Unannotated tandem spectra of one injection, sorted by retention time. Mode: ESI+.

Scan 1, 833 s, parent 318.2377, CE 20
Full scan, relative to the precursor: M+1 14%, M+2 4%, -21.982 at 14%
(261.104, 600); (259.167, 818); (117.069, 563); (117.059, 345);
(75.027, 1000)

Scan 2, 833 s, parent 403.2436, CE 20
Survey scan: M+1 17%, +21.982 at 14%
(403.244, 1000); (373.731, 549); (340.251, 423); (322.164, 423);
(305.169, 360); (294.145, 541); (262.253, 288); (260.001, 252);
(237.136, 216); (223.940, 324); (128.060, 559); (125.000, 441);
(118.920, 306); (101.934, 81)

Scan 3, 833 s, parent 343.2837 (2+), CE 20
(345.151, 59); (324.136, 24); (265.273, 66); (264.268, 636);
(250.186, 114); (236.236, 80); (229.813, 24); (184.072, 1000);
(166.062, 183); (128.925, 98); (125.000, 572); (105.070, 114);
(95.061, 154); (80.974, 106); (71.084, 125); (60.079, 545);
(57.069, 292); (56.049, 120); (55.053, 93); (44.013, 98);
(43.054, 282); (41.039, 112)

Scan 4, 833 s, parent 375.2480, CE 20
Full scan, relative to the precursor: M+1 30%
(375.249, 1000); (360.180, 148); (297.289, 31); (297.125, 84);
(296.124, 209); (244.843, 25); (227.079, 101); (214.983, 25);
(200.999, 56); (155.981, 145); (150.111, 64); (149.095, 134);
(138.067, 25); (136.898, 145)

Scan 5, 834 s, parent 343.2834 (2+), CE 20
(319.737, 21); (309.743, 21); (293.105, 21); (265.275, 66);
(264.265, 267); (256.263, 62); (203.102, 84); (185.077, 75);
(184.072, 1000); (166.061, 87); (124.998, 452); (121.305, 21);
(98.983, 164); (87.106, 21); (87.044, 87); (82.064, 139);
(80.305, 21); (71.075, 114); (57.069, 185); (45.246, 21);
(44.050, 89); (41.195, 94)

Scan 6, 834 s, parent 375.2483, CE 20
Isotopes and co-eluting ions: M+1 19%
(375.249, 1000); (307.995, 97); (297.125, 137); (296.125, 292);
(295.049, 120); (269.249, 77); (262.251, 114); (211.036, 186);
(204.077, 106); (197.790, 26); (190.981, 91); (166.066, 89);
(163.114, 83); (158.069, 106); (141.070, 157); (87.050, 157);
(40.961, 257)

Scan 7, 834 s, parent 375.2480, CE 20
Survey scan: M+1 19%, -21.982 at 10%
(375.250, 1000); (334.097, 95); (325.014, 18); (298.131, 43);
(296.127, 144); (265.017, 67); (235.238, 30); (233.189, 59);
(225.020, 18); (207.241, 18); (124.997, 59); (114.972, 73);
(69.069, 87); (61.041, 101)

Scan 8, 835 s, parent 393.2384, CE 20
(314.171, 205); (305.875, 146); (265.269, 131); (264.268, 451);
(262.256, 123); (246.219, 142); (240.999, 131); (237.236, 146);
(222.111, 153); (209.842, 48); (184.072, 1000); (155.177, 209);
(155.012, 97); (124.996, 45); (108.078, 149); (98.983, 231);
(82.063, 317); (57.069, 131); (53.038, 142); (45.033, 396);
(44.056, 131); (43.055, 373)

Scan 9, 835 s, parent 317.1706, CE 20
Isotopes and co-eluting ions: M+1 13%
(317.173, 941); (301.165, 1000); (261.064, 853); (162.876, 882)

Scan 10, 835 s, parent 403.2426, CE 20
(403.244, 1000); (384.253, 312); (366.862, 58); (327.003, 214);
(324.156, 84); (288.143, 403); (245.027, 286); (239.064, 260);
(186.158, 58); (176.017, 351); (151.971, 58); (139.107, 58);
(121.139, 58); (118.923, 208); (116.052, 201)

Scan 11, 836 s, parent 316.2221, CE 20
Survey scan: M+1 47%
(316.225, 1000); (264.268, 467); (261.110, 389); (226.042, 267);
(207.035, 422); (90.040, 100); (57.069, 467); (55.053, 789);
(42.034, 567)

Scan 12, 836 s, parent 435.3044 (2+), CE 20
(507.276, 324); (437.194, 241); (391.189, 250); (370.118, 574);
(355.115, 343); (339.344, 194); (339.285, 602); (337.269, 629);
(329.199, 324); (296.126, 343); (279.640, 463); (265.269, 213);
(264.956, 361); (259.127, 194); (167.037, 389); (155.010, 1000);
(125.000, 426); (79.051, 574); (69.069, 361); (67.052, 963);
(60.080, 463); (55.053, 454)

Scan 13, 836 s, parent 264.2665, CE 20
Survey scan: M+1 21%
(264.263, 796); (160.072, 1000); (148.297, 184); (82.452, 184);
(71.084, 551); (57.335, 184)

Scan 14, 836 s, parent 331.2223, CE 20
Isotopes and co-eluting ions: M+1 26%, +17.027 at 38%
(331.225, 1000); (225.042, 349); (182.868, 330); (60.044, 477);
(41.042, 449)

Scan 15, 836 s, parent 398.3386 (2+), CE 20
(402.226, 123); (318.101, 120); (264.266, 539); (185.085, 101);
(184.072, 1000); (165.093, 128); (136.049, 101); (127.146, 128);
(124.999, 133); (121.064, 187); (119.059, 109); (98.029, 115);
(95.084, 155); (89.059, 101); (86.097, 120); (71.086, 133);
(57.071, 107); (57.035, 139); (55.053, 112); (45.041, 128);
(45.033, 395); (43.054, 491)

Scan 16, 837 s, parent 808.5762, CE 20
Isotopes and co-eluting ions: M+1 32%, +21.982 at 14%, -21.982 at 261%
(808.574, 210); (806.559, 153); (792.593, 46); (782.558, 36);
(751.580, 43); (731.336, 39); (627.600, 38); (623.479, 39);
(617.548, 53); (604.530, 45); (550.493, 36); (542.481, 41);
(467.224, 40); (440.150, 37); (186.076, 63); (184.072, 1000);
(180.130, 57); (166.061, 40); (157.060, 53); (146.982, 107);
(124.999, 37); (86.094, 102)

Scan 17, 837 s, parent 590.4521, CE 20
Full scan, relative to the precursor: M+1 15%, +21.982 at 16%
(590.456, 1000); (495.209, 106); (494.714, 494); (489.453, 106);
(432.308, 424); (400.176, 400); (307.149, 388); (280.262, 482);
(264.163, 353); (262.248, 400); (187.146, 518); (184.071, 494);
(105.110, 577); (57.036, 659); (45.032, 106)

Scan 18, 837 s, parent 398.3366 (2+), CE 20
(400.173, 242); (357.143, 285); (341.235, 285); (326.171, 249);
(321.205, 249); (318.106, 339); (297.421, 260); (292.164, 279);
(265.269, 382); (264.264, 648); (262.250, 849); (185.538, 273);
(185.074, 242); (184.072, 818); (166.061, 242); (124.997, 303);
(121.060, 327); (61.040, 370); (57.069, 1000); (55.054, 273);
(45.034, 509); (43.053, 267)

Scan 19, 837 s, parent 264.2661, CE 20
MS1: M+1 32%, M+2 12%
(264.266, 1000); (43.019, 534)

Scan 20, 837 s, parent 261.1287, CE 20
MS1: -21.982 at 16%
(261.130, 1000); (205.098, 386); (184.841, 102); (168.917, 489);
(134.974, 398); (88.041, 102)

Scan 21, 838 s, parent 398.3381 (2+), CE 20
(725.775, 287); (371.267, 227); (318.104, 416); (301.162, 248);
(272.154, 147); (265.268, 185); (264.266, 318); (262.314, 238);
(262.252, 280); (216.148, 161); (184.072, 1000); (180.173, 154);
(121.064, 154); (98.984, 182); (89.060, 199); (71.085, 259);
(58.066, 196); (57.068, 430); (55.053, 238); (53.039, 206);
(45.033, 325); (41.038, 360)

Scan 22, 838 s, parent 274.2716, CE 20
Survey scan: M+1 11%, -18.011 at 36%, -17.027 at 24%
(274.272, 1000); (201.021, 494); (175.958, 326); (142.078, 596);
(139.094, 528); (88.074, 360); (69.069, 719); (55.935, 506)

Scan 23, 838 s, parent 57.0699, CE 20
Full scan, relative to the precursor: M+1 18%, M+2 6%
(40.271, 1000)

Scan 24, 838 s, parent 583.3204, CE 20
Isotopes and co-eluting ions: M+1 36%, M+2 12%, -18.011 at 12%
(583.315, 390); (566.226, 366); (492.800, 366); (467.295, 110);
(427.778, 354); (421.270, 281); (416.815, 110); (388.247, 390);
(376.894, 110); (342.302, 317); (341.325, 463); (328.295, 354);
(289.291, 110); (253.006, 463); (222.085, 573); (155.009, 817);
(76.974, 110); (59.051, 659); (55.057, 1000)

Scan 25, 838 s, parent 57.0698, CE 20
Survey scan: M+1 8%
(44.567, 1000)

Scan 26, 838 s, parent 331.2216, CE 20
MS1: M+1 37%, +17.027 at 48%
(331.219, 1000); (277.214, 321); (272.767, 111); (248.201, 111);
(231.950, 420); (223.066, 839); (144.826, 111); (136.987, 111);
(134.030, 111); (72.958, 383); (57.070, 667); (46.064, 605)

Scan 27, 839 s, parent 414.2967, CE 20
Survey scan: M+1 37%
(414.296, 794); (377.294, 421); (339.260, 766); (321.259, 411);
(320.217, 365); (211.145, 1000); (199.149, 336); (184.070, 299);
(181.053, 458); (173.129, 430); (162.946, 439); (158.087, 430);
(142.936, 439); (135.000, 308); (133.102, 290); (121.102, 271);
(120.993, 393); (119.083, 383); (107.100, 365); (81.070, 308);
(45.034, 748); (43.062, 570)

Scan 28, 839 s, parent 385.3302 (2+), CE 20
(360.914, 37); (356.508, 37); (345.326, 37); (303.233, 154);
(266.160, 158); (265.271, 87); (265.124, 158); (264.267, 307);
(256.004, 112); (250.245, 241); (186.012, 149); (184.072, 1000);
(165.598, 257); (161.677, 37); (124.999, 203); (121.066, 137);
(113.615, 37); (96.078, 166); (82.066, 137); (74.096, 270);
(43.018, 54); (41.039, 141)

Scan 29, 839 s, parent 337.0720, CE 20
(337.073, 925); (321.317, 375); (277.150, 1000); (258.148, 650);
(180.417, 225); (176.508, 225); (145.129, 225); (93.065, 625);
(84.922, 225); (41.039, 875); (40.021, 725)

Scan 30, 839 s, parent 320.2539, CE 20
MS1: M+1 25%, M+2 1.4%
(320.255, 1000); (290.191, 53); (210.795, 27); (176.886, 83);
(149.093, 100)

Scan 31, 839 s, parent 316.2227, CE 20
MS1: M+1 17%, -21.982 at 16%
(316.224, 1000); (195.931, 62); (188.965, 329); (104.989, 116);
(81.070, 541); (56.049, 473); (53.039, 308)

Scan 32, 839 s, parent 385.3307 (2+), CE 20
(391.569, 451); (288.119, 423); (287.151, 1000); (264.268, 859);
(263.238, 605); (232.794, 127); (217.043, 507); (214.925, 408);
(185.674, 141); (185.075, 423); (184.071, 563); (136.144, 155);
(136.113, 535); (110.102, 155); (71.071, 493); (70.066, 549);
(69.012, 127); (67.054, 845); (60.079, 803); (57.032, 141);
(43.054, 901); (43.018, 591)

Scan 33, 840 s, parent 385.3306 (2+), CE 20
(546.533, 182); (436.363, 43); (387.245, 215); (375.268, 234);
(369.262, 177); (360.723, 43); (264.268, 1000); (262.251, 158);
(214.175, 220); (184.761, 62); (184.075, 636); (181.157, 182);
(177.053, 172); (176.549, 43); (171.118, 129); (145.610, 43);
(124.111, 211); (98.982, 163); (95.072, 211); (55.054, 588);
(50.476, 43); (43.041, 196)

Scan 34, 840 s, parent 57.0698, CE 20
(56.965, 1000)

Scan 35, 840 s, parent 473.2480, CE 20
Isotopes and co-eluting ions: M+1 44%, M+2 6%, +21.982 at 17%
(473.242, 1000); (457.384, 474); (455.230, 263); (440.322, 95);
(426.315, 221); (425.651, 95); (398.773, 442); (361.272, 189);
(349.013, 221); (337.165, 347); (321.696, 95); (300.178, 421);
(269.127, 568); (163.043, 95)

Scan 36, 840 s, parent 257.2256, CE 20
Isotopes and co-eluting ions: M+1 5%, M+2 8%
(257.223, 721); (254.175, 148); (200.919, 197); (164.971, 148);
(161.129, 590); (130.073, 1000); (120.047, 229); (119.080, 295);
(53.038, 656); (43.989, 967)

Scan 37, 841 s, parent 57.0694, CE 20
(51.881, 1000)

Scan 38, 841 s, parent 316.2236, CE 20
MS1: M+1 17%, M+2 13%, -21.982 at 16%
(316.221, 1000); (271.132, 102); (265.896, 48); (256.135, 128);
(248.994, 182); (224.068, 155); (223.072, 219); (161.098, 246);
(131.084, 289); (85.103, 171)

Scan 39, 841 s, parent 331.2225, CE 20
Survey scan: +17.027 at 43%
(331.220, 1000); (312.285, 240); (223.064, 308); (218.890, 269);
(207.027, 452); (205.158, 336); (184.858, 240); (149.133, 269);
(148.155, 96); (79.082, 87); (78.988, 327)

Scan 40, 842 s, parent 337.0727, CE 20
(318.260, 102); (299.057, 477); (278.170, 364); (265.271, 568);
(236.238, 409); (224.099, 443); (222.862, 330); (170.992, 216);
(149.061, 432); (100.884, 102); (67.055, 568); (55.054, 1000);
(48.080, 102); (43.055, 614); (42.011, 636)

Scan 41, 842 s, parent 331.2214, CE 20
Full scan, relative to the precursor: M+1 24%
(331.223, 1000); (324.793, 60); (314.275, 173); (211.245, 253);
(189.077, 133); (157.099, 280); (58.064, 420)

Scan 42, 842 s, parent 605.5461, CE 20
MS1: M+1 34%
(605.540, 1000); (603.533, 313); (522.257, 433); (499.290, 358);
(457.177, 731); (398.054, 507); (365.077, 448); (141.020, 657);
(43.055, 299)

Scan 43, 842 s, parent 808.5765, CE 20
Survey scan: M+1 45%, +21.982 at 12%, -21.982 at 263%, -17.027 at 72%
(808.575, 275); (806.571, 193); (792.549, 38); (783.522, 61);
(735.005, 37); (677.259, 34); (626.585, 158); (598.485, 51);
(542.481, 34); (522.225, 33); (317.957, 56); (284.183, 40);
(195.113, 54); (185.073, 44); (185.067, 46); (184.073, 1000);
(146.980, 56); (120.086, 40); (97.100, 44); (72.081, 39);
(60.081, 44); (57.069, 59)

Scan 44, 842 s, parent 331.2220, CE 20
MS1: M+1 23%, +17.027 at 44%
(331.219, 1000); (313.269, 316); (207.031, 519); (117.070, 481);
(43.054, 924)

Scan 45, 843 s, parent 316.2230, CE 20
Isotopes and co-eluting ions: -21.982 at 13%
(316.222, 1000); (301.059, 536); (236.233, 333); (224.060, 369);
(223.061, 536); (197.026, 119); (185.907, 107); (176.963, 417);
(55.053, 714)

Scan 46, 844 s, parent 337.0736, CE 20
(274.603, 80); (205.123, 354); (154.991, 354); (69.069, 522);
(67.054, 372); (57.069, 1000); (57.034, 97); (41.039, 513)

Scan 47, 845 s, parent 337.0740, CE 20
(264.897, 148); (264.279, 148); (251.044, 148); (237.240, 197);
(185.094, 328); (185.009, 656); (133.011, 754); (109.191, 148);
(107.102, 148); (81.087, 983); (81.070, 459); (61.040, 623);
(57.070, 918); (40.961, 1000)

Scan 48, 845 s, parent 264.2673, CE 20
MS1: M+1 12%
(264.269, 612); (176.069, 125); (73.028, 575); (57.033, 1000);
(55.054, 475)

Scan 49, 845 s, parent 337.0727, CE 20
(337.073, 632); (313.272, 132); (286.406, 132); (256.097, 779);
(231.749, 132); (219.208, 912); (197.048, 544); (193.901, 132);
(190.029, 779); (187.167, 132); (184.079, 515); (142.123, 471);
(133.830, 132); (108.015, 132); (103.844, 132); (67.053, 603);
(57.070, 1000); (45.769, 132); (44.049, 662); (43.520, 132);
(43.056, 882)

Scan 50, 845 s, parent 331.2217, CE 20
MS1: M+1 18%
(331.218, 1000); (207.029, 449); (190.996, 279); (148.163, 57)

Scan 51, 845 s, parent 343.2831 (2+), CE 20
(392.269, 64); (265.270, 188); (264.267, 593); (256.263, 120);
(211.147, 74); (186.016, 87); (184.072, 1000); (177.055, 83);
(126.899, 72); (124.999, 188); (110.058, 58); (71.085, 186);
(71.074, 74); (69.069, 132); (67.054, 101); (60.080, 83);
(57.069, 83); (56.060, 64); (56.049, 85); (55.054, 107);
(45.034, 136); (43.054, 91)

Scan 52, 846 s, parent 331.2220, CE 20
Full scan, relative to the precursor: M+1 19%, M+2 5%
(331.221, 1000); (314.082, 438); (286.773, 688); (277.143, 646);
(258.859, 333); (221.147, 188); (215.145, 688); (164.149, 792);
(119.049, 854); (108.079, 833); (104.110, 188); (71.084, 979)

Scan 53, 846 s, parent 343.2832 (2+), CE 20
(345.145, 231); (314.182, 96); (264.269, 335); (185.080, 119);
(184.876, 115); (184.073, 1000); (184.007, 81); (164.152, 169);
(125.000, 312); (106.934, 177); (98.983, 292); (95.086, 285);
(86.096, 158); (80.974, 242); (79.054, 123); (71.086, 412);
(55.054, 196); (53.038, 142); (45.033, 700); (44.061, 219);
(43.054, 354); (41.039, 315)

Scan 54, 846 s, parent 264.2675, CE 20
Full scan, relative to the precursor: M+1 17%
(218.756, 145); (134.054, 855); (95.087, 1000); (72.937, 436)

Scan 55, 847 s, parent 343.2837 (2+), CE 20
(265.265, 61); (264.288, 112); (264.268, 1000); (236.267, 168);
(235.123, 24); (185.083, 117); (184.073, 816); (135.117, 123);
(125.000, 301); (93.069, 104); (72.374, 27); (72.272, 24);
(71.085, 51); (60.079, 48); (57.070, 288); (56.480, 24);
(56.050, 155); (43.055, 187)

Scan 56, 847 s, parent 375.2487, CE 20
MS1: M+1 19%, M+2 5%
(375.248, 1000); (322.164, 56); (296.122, 242); (199.238, 21);
(112.074, 23); (61.040, 129)

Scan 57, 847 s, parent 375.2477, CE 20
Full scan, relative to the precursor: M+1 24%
(375.248, 1000); (359.246, 75); (316.686, 19); (297.128, 131);
(296.124, 383); (281.744, 19); (138.985, 94); (67.053, 118);
(45.033, 116)

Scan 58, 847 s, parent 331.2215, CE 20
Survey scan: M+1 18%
(331.221, 698); (285.177, 415); (261.910, 547); (191.146, 377);
(97.101, 1000)

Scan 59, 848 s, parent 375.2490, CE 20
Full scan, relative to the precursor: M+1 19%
(375.249, 1000); (296.126, 241); (151.016, 38); (69.913, 75);
(69.903, 88); (67.013, 28)

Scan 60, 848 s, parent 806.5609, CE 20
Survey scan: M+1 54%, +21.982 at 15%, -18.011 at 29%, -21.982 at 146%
(806.556, 201); (768.479, 43); (760.022, 57); (753.469, 42);
(751.562, 57); (740.742, 40); (725.551, 50); (627.584, 53);
(626.582, 130); (625.520, 77); (624.568, 67); (603.528, 42);
(493.970, 54); (394.847, 68); (352.118, 54); (197.158, 93);
(184.072, 1000); (163.146, 51); (151.148, 102); (146.981, 81);
(133.100, 39); (61.083, 50)

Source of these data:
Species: Homo sapiens
Mass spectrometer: Bruker TIMS tof MS
Preparation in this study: Urine centrifuged, passed through 10 kDa FASP membrane (filtrate and residue collected) or left untreated, water-diluted; reversed-phase C18 LC, Bruker timsTOF/QTOF, positive mode, auto-MS/MS.
Run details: extract: FASP residue (concentrate); material: urine; chromatography: Reversed phase; Bruker Intensity Solo 1.8 C18-2 (2.1 × 100 mm 1.8 μm 90 Å)
Dataset: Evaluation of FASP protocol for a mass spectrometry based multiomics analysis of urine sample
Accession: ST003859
